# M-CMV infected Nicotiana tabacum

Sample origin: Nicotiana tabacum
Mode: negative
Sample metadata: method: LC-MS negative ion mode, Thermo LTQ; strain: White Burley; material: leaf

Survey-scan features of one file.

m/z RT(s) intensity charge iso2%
880.5 308 7.2e2 - -
439.4 308 6.6e2 - -
288.2 309 4.9e3 - -
524.9 309 2.6e3 - -
720.9 309 1.3e3 - -
700.1 309 1.2e3 - -
777.0 309 9.6e2 - -
386.2 309 9.6e2 - -
774.8 309 7.1e2 - -
272.5 309 1.8e3 - -
421.3 309 1.6e3 - -
342.4 309 1.3e3 - -
690.5 309 1.1e3 - -
442.5 309 9.2e2 - -
387.3 309 7.9e2 - -
796.6 309 7.2e2 - -
623.4 309 6.4e2 - -
249.2 310 4.1e3 - -
712.7 310 2.5e3 - -
848.2 310 2.0e3 - -
669.5 310 1.0e3 - -
420.7 310 9.7e2 - -
357.3 310 1.9e3 - -
379.2 310 1.3e3 - -
527.3 310 9.6e2 - -
663.3 310 9.0e2 - -
578.5 310 8.1e2 - -
672.6 310 7.1e2 - -
435.4 310 6.9e2 - -
378.2 311 2.6e3 - -
272.7 311 1.9e3 - -
393.4 311 1.4e3 - -
402.8 311 1.1e3 - -
259.2 311 9.3e2 - -
613.3 311 2.3e3 - -
268.4 311 1.9e3 - -
392.3 311 1.4e3 - -
427.4 311 1.2e3 - -
622.0 311 1.0e3 - -
897.0 311 9.0e2 - -
631.5 311 6.6e2 - -
921.6 312 2.7e3 1 -
353.2 312 2.6e3 - -
362.5 312 1.6e3 - -
370.8 312 1.5e3 - -
957.3 312 1.1e3 - -
487.5 312 8.4e2 - -
953.3 312 7.9e2 - -
224.2 312 7.1e2 - -
455.9 312 5.6e3 - -
317.5 312 5.2e3 - -
396.8 312 4.8e3 - -
114.1 312 4.4e3 - -
383.2 312 3.9e3 - -
356.8 312 3.5e3 - -
382.4 312 3.3e3 - -
96.3 312 2.9e3 - -
392.5 312 2.9e3 - -
399.1 312 2.7e3 - -
396.4 312 2.1e3 - -
384.3 312 1.9e3 - -
419.3 312 1.1e3 - -
761.3 312 1.0e3 - -
488.5 312 9.8e2 - -
477.4 312 7.9e2 - -
541.4 312 6.7e2 - -
290.3 313 3.8e3 - -
474.5 313 3.1e3 - -
444.5 313 2.5e3 - -
505.5 313 2.4e3 - -
305.3 313 2.1e3 - -
359.2 313 2.1e3 - -
920.6 313 1.8e3 - -
454.6 313 1.6e3 - -
745.2 313 1.4e3 - -
513.3 313 1.4e3 - -
581.4 313 1.3e3 - -
489.4 313 1.2e3 - -
832.6 313 1.2e3 - -
746.2 313 1.1e3 - -
460.4 313 1.1e3 - -
358.2 313 1.1e3 - -
696.4 313 9.6e2 - -
261.2 313 8.6e2 - -
821.1 313 8.3e2 - -
463.4 313 8.0e2 - -
303.5 313 7.8e2 - -
795.6 313 6.9e2 - -
502.6 313 6.8e2 - -
395.3 313 3.7e3 - -
398.3 313 2.7e3 - -
671.3 313 1.4e3 - -
289.3 313 1.3e3 - -
662.7 313 1.2e3 - -
432.7 313 1.0e3 - -
654.9 313 8.6e2 - -
863.3 313 8.3e2 - -
483.5 313 8.0e2 - -
600.6 313 7.7e2 - -
685.2 314 2.0e3 - -
